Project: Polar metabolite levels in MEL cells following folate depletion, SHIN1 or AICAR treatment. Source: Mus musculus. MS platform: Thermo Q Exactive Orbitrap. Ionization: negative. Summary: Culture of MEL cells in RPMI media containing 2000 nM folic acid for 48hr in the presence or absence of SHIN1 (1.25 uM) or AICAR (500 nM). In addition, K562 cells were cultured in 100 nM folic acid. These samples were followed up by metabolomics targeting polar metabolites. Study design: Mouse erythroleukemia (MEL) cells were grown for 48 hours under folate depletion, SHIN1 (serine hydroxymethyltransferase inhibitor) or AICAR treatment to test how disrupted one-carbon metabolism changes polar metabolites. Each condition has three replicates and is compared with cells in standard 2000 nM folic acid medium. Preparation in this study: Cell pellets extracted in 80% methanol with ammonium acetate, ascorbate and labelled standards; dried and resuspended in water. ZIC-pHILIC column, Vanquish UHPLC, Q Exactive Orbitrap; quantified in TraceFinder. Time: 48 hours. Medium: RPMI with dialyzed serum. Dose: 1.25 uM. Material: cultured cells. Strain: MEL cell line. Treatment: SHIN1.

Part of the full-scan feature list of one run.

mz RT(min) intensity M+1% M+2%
115.999 13.61 1.9e5 - -
287.004 13.61 1.6e5 13 -
370.955 13.61 9.1e4 - -
189.999 13.61 6.8e4 - -
189.004 13.63 9.2e5 6 -
292.978 13.63 1.5e5 - -
331.042 13.63 8.0e4 - -
160.025 13.68 7.1e4 - -
431.047 13.71 1.3e5 19 -
244.994 13.71 6.5e4 - -
140.983 13.73 2.4e5 - -
279.053 13.76 8.4e4 - -
301.050 13.83 6.7e4 - -
232.924 13.88 2.9e5 - -
174.102 13.88 9.3e4 - -
308.995 13.88 7.9e4 - -
369.198 13.90 2.0e5 12 -
138.093 13.90 1.9e5 - -
293.175 13.90 1.9e5 - -
173.957 13.90 1.6e5 17 -
251.015 13.90 1.6e5 - -
229.035 13.90 1.1e5 - -
178.059 13.90 1.0e5 - -
379.206 13.90 9.5e4 - -
155.994 13.90 6.3e4 - -
195.086 13.93 4.4e5 8 -
237.124 13.93 1.9e5 - -
182.109 13.93 7.8e4 - -
254.015 13.93 6.9e4 - -
347.216 13.93 6.8e4 - -
202.035 13.93 6.8e4 - -
154.947 13.95 3.5e5 - -
235.078 13.95 1.3e5 - -
205.094 13.95 1.2e5 - -
156.078 13.95 1.1e5 - -
174.954 13.95 1.1e5 - -
127.999 13.95 9.4e4 - -
89.024 13.98 3.1e5 - -
479.072 13.98 1.4e5 16 -
174.012 13.98 1.1e5 - -
235.953 14.00 2.3e5 - -
289.020 14.00 1.6e5 13 -
509.083 14.00 7.6e4 - -
313.931 14.05 2.3e5 - -
279.052 14.08 1.5e5 - -
317.015 14.10 3.5e5 14 4
170.993 14.10 3.0e5 8 -
301.020 14.10 1.1e5 - -
314.999 14.15 1.3e5 11 -
99.009 14.17 2.8e5 - -
272.041 14.17 9.4e4 - -
270.025 14.17 9.2e4 - -
300.036 14.17 6.8e4 - -
329.015 14.20 1.1e5 15 -
259.009 14.22 2.3e5 9 -
315.047 14.22 1.6e5 12 -
336.057 14.22 8.3e4 - -
273.025 14.25 2.8e5 13 -
255.014 14.32 6.5e4 - -
347.026 14.35 4.2e5 13 3
258.921 14.35 1.1e5 - -
227.019 14.35 7.2e4 - -
127.003 14.40 8.4e4 - -
505.977 14.42 6.8e4 - -
298.913 14.45 6.7e4 - -
94.993 14.47 2.1e5 - -
319.030 14.50 2.7e5 11 -
271.009 14.52 3.8e5 12 -
89.024 14.52 2.8e5 - -
345.010 14.60 1.4e5 - -
336.898 14.65 7.1e4 - -
116.928 14.67 4.1e5 - -
333.010 14.67 8.7e4 24 -
192.911 14.67 7.3e4 - -
272.883 14.69 5.0e5 - -
128.035 14.69 3.6e5 - -
195.906 14.69 2.3e5 8 -
96.977 14.69 1.4e5 - -
273.883 14.69 1.1e5 - -
276.931 14.69 7.2e4 - -
350.860 14.72 9.9e4 - -
100.986 14.77 3.4e5 - -
89.024 14.79 2.8e5 - -
75.009 14.82 3.6e5 - -
145.014 14.87 2.2e5 - -
112.937 14.87 8.8e4 - -
75.009 14.97 3.7e5 - -
99.009 14.97 2.4e5 - -
96.977 14.97 1.3e5 - -
211.025 15.19 1.2e5 - -
209.009 15.19 8.0e4 - -
89.024 15.24 2.5e5 - -
95.980 15.27 2.0e5 - -
84.009 15.27 1.9e5 - -
128.035 15.34 3.3e5 - -
99.009 15.37 2.3e5 - -
238.891 15.37 1.2e5 - -
186.004 15.39 1.9e5 - -
170.997 15.47 7.5e4 - -
142.998 15.47 6.5e4 - -
306.010 15.49 8.5e4 - -
406.902 15.52 1.4e5 - -
96.977 15.54 1.4e5 - -
318.858 15.54 1.2e5 - -
310.902 15.54 6.4e4 - -
208.934 15.57 6.1e4 - -
128.035 15.64 3.3e5 - -
89.024 15.64 2.5e5 - -
75.009 15.67 3.7e5 - -
95.980 15.67 2.0e5 - -
186.004 15.69 2.0e5 - -
94.993 15.82 2.8e5 - -
84.009 15.82 1.9e5 - -
96.977 15.84 1.2e5 - -
105.019 15.89 7.4e5 - -
145.014 15.89 1.2e5 - -
328.925 15.94 1.3e5 20 17
89.024 15.97 2.5e5 4 -
75.009 16.02 3.2e5 - -
84.009 16.12 1.5e5 - -
145.014 16.12 1.4e5 - -
241.035 16.14 3.2e5 - -
279.052 16.14 6.3e4 - -
96.977 16.17 1.2e5 - -
283.009 16.19 6.4e4 15 -
239.019 16.22 3.9e5 10 -
99.009 16.22 2.0e5 - -
94.993 16.24 3.2e5 - -
94.993 16.32 3.1e5 - -
145.014 16.32 1.4e5 - -
128.035 16.37 3.1e5 - -
95.980 16.37 1.8e5 - -
99.009 16.42 2.0e5 - -
75.009 16.47 3.0e5 - -
154.960 16.47 7.9e4 - -
128.035 16.52 2.8e5 - -
94.993 16.62 3.3e5 - -
96.977 16.67 1.2e5 - -
75.009 16.69 3.1e5 - -
128.035 16.69 2.8e5 - -
250.947 16.69 1.1e5 - -
99.009 16.72 1.8e5 - -
314.886 16.77 7.8e4 - -
96.977 16.82 1.2e5 - -
94.993 16.87 3.5e5 - -
99.009 16.89 2.0e5 - -
116.928 16.99 1.9e5 - -
145.014 16.99 1.2e5 - -
96.977 17.04 1.2e5 - -
75.009 17.09 2.9e5 - -
94.993 17.19 3.8e5 - -
254.919 17.24 7.0e4 - -
95.980 17.27 1.8e5 - -
172.970 17.29 1.6e5 - -
146.966 17.42 3.5e5 - -
75.009 17.59 3.3e5 - -
89.024 17.59 2.5e5 - -
180.958 17.59 1.4e5 - -
101.981 17.59 1.1e5 - -
134.985 17.59 1.0e5 - -
99.009 17.61 2.8e5 - -
200.957 17.61 2.1e5 - -
156.943 17.61 1.1e5 - -
82.975 17.64 9.4e4 - -
246.929 17.66 1.4e5 - -
222.914 17.66 7.3e4 - -
122.962 17.69 1.0e5 - -
262.907 17.69 6.5e4 - -
240.949 17.69 6.1e4 - -
409.867 17.71 1.4e5 - -
286.922 17.71 9.5e4 - -
336.889 17.71 9.0e4 - -
266.928 17.73 2.3e5 - -
82.974 17.73 1.7e5 - -
140.965 17.73 1.1e5 - -
344.876 17.73 1.1e5 - -
332.900 17.73 9.9e4 - -
384.875 17.76 2.8e5 - -
462.849 17.76 2.0e5 - -
306.921 17.76 2.0e5 - -
439.862 17.76 1.5e5 - -
452.852 17.76 8.8e4 - -
366.884 17.76 7.8e4 - -
515.830 17.76 7.7e4 - -
418.865 17.76 6.8e4 - -
246.897 17.76 6.4e4 - -
860.050 17.78 5.3e5 - -
204.970 17.78 3.2e5 - -
162.952 17.78 3.2e5 - -
760.755 17.78 2.5e5 - -
351.889 17.78 9.9e4 - -
123.004 17.78 7.9e4 - -
122.962 17.80 2.4e5 - -
352.893 17.80 1.3e5 - -
343.896 17.80 1.2e5 - -
188.956 17.80 1.1e5 - -
163.016 17.80 9.5e4 - -
296.918 17.80 9.4e4 - -
472.848 17.80 8.0e4 - -
346.914 17.80 7.7e4 - -
683.441 17.83 8.6e5 - -
908.708 17.83 8.3e5 18 -
772.247 17.83 5.8e5 - -
666.781 17.83 5.6e5 - -
547.826 17.83 5.0e5 - -
228.941 17.83 3.8e5 - -
683.776 17.83 3.8e5 - -
826.731 17.83 3.8e5 - -
334.916 17.83 3.8e5 - -
387.878 17.83 3.6e5 - -
400.889 17.83 3.0e5 - -
873.715 17.83 3.0e5 - -
188.946 17.83 2.5e5 - -
333.898 17.83 2.3e5 - -
527.329 17.83 2.3e5 - -
122.971 17.83 2.1e5 - -
767.750 17.83 2.0e5 - -
931.192 17.83 2.0e5 - -
979.345 17.83 1.8e5 - -
362.890 17.83 1.5e5 - -
291.894 17.83 1.4e5 - -
142.982 17.83 1.4e5 - -
667.282 17.83 1.4e5 - -
626.128 17.83 1.3e5 - -
874.051 17.83 1.3e5 - -
909.035 17.83 1.3e5 - -
182.988 17.83 1.2e5 - -
189.008 17.83 6.9e4 - -
754.085 17.85 9.4e5 - -
652.790 17.85 9.0e5 11 86
802.738 17.85 8.3e5 - -
767.416 17.85 7.9e5 - -
719.264 17.85 7.6e5 - -
442.864 17.85 6.3e5 - -
970.685 17.85 6.2e5 18 -
560.316 17.85 6.2e5 66 -
873.380 17.85 5.8e5 - -
758.756 17.85 5.5e5 - -
190.943 17.85 5.4e5 - -
739.260 17.85 5.0e5 61 -
686.779 17.85 4.5e5 - -
825.228 17.85 4.3e5 - -
614.802 17.85 4.0e5 - -
633.796 17.85 3.7e5 - -
895.370 17.85 3.6e5 - -
754.420 17.85 3.6e5 - -
838.395 17.85 3.5e5 - -
82.975 17.85 3.1e5 - -
334.912 17.85 3.1e5 - -
878.212 17.85 3.0e5 - -
188.930 17.85 2.9e5 - -
601.803 17.85 2.5e5 - -
124.001 17.85 2.5e5 - -
951.191 17.85 2.5e5 59 -
91.639 17.85 2.4e5 - -
378.886 17.85 2.3e5 - -
966.014 17.85 2.3e5 - -
732.761 17.85 2.2e5 - -
100.982 17.85 2.0e5 - -
789.741 17.85 2.0e5 - -
373.884 17.85 1.9e5 - -
400.903 17.85 1.9e5 - -
73.978 17.85 1.7e5 - -
590.814 17.85 1.6e5 - -
438.865 17.85 1.5e5 - -
367.905 17.85 1.5e5 - -
838.729 17.85 1.5e5 - -
73.977 17.85 1.4e5 - -
286.890 17.85 1.3e5 - -
96.977 17.85 1.3e5 - -
334.922 17.85 1.3e5 - -
76.200 17.85 1.2e5 - -
103.413 17.85 1.2e5 - -
661.782 17.85 1.1e5 - -
268.939 17.85 1.1e5 - -
354.892 17.88 5.6e5 - -
228.919 17.88 4.3e5 - -
400.840 17.88 4.2e5 - -
334.875 17.88 3.7e5 - -
171.960 17.88 3.6e5 - -
648.118 17.88 3.1e5 - -
310.934 17.88 2.2e5 - -
386.880 17.88 2.2e5 - -
100.001 17.88 2.1e5 - -
895.705 17.88 1.8e5 - -
803.073 17.88 1.8e5 - -
419.866 17.88 1.5e5 - -
323.905 17.88 1.5e5 - -
347.863 17.88 1.4e5 - -
356.903 17.88 1.4e5 - -
547.325 17.88 1.3e5 - -
180.926 17.88 1.3e5 - -
103.411 17.88 1.2e5 - -
185.976 17.88 1.2e5 - -
586.817 17.88 1.2e5 - -
82.086 17.88 1.2e5 - -
241.921 17.88 1.1e5 - -
165.973 17.88 9.4e4 - -
85.752 17.88 8.3e4 - -
228.840 17.88 7.5e4 - -
246.942 17.90 8.6e5 - -
838.060 17.90 6.4e5 - -
898.208 17.90 3.2e5 55 -
420.864 17.90 3.0e5 - -
102.990 17.90 2.9e5 - -
162.954 17.90 2.8e5 - -
303.909 17.90 2.8e5 - -
692.783 17.90 2.6e5 - -
944.024 17.90 2.5e5 - -
684.110 17.90 2.3e5 - -
376.906 17.90 2.1e5 - -
825.395 17.90 1.8e5 - -
914.025 17.90 1.6e5 - -
866.720 17.90 1.6e5 - -
237.932 17.90 1.5e5 - -
82.087 17.90 1.2e5 - -
70.312 17.90 1.1e5 - -
83.725 17.90 9.7e4 - -
376.884 17.90 8.7e4 - -
686.278 17.92 9.1e5 - -
666.281 17.92 8.0e5 - -
789.406 17.92 7.8e5 - -
295.405 17.92 7.7e5 - -
335.397 17.92 7.1e5 - -
580.312 17.92 5.8e5 83 -
633.295 17.92 5.7e5 - -
983.674 17.92 5.6e5 - -
950.689 17.92 5.1e5 - -
864.721 17.92 5.0e5 - -
845.227 17.92 3.2e5 75 -
134.973 17.92 3.0e5 - -
101.989 17.92 3.0e5 - -
938.677 17.92 2.9e5 - -
719.097 17.92 2.8e5 82 -
548.828 17.92 2.4e5 - -
697.106 17.92 2.3e5 - -
661.449 17.92 2.3e5 - -
186.972 17.92 2.2e5 - -
208.954 17.92 2.1e5 - -
91.637 17.92 2.1e5 - -
416.898 17.92 2.1e5 - -
185.971 17.92 2.1e5 - -
813.734 17.92 1.9e5 - -
79.864 17.92 1.8e5 - -
768.085 17.92 1.6e5 - -
70.313 17.92 1.5e5 - -
860.384 17.92 1.5e5 - -
183.984 17.92 1.4e5 - -
417.860 17.92 1.3e5 - -
76.199 17.92 1.2e5 - -
85.751 17.92 1.1e5 - -
162.904 17.92 9.2e4 - -
87.973 17.92 8.5e4 - -
613.299 17.95 8.1e5 16 -
696.772 17.95 7.1e5 - -
792.243 17.95 4.2e5 71 -
825.061 17.95 3.4e5 - -
794.731 17.95 3.3e5 - -
737.417 17.95 3.2e5 - -
207.953 17.95 3.1e5 - -
732.427 17.95 3.1e5 - -
454.351 17.95 2.7e5 73 -
865.375 17.95 2.6e5 - -
707.771 17.95 2.5e5 - -
270.942 17.95 2.3e5 - -
780.234 17.95 2.1e5 83 -
356.884 17.95 2.1e5 - -
808.396 17.95 1.9e5 - -
843.718 17.95 1.8e5 - -
372.893 17.95 1.7e5 - -
478.857 17.95 1.6e5 - -
256.926 17.95 1.4e5 - -
439.862 17.95 1.2e5 - -
100.219 17.95 9.5e4 - -
101.981 17.95 8.8e4 - -
832.714 17.97 6.4e5 - -
759.409 17.97 4.4e5 - -
688.766 17.97 4.2e5 - -
389.877 17.97 3.9e5 - -
315.401 17.97 3.6e5 - -
905.692 17.97 3.5e5 - -
724.087 17.97 3.3e5 - -
830.051 17.97 3.1e5 - -
534.814 17.97 3.1e5 - -
727.251 17.97 3.0e5 78 -
702.096 17.97 2.7e5 - -
662.774 17.97 2.3e5 - -
936.014 17.97 2.3e5 - -
568.303 17.97 2.2e5 96 -
886.199 17.97 1.7e5 128 -
991.661 17.97 1.6e5 - -
505.833 17.97 1.6e5 - -
971.338 17.97 1.5e5 - -
250.920 17.97 1.3e5 - -
482.870 17.97 1.3e5 - -
764.735 17.97 1.2e5 - -
558.817 17.97 1.1e5 - -
402.884 17.97 1.1e5 - -
229.024 17.97 1.0e5 - -
779.732 17.99 9.2e5 19 -
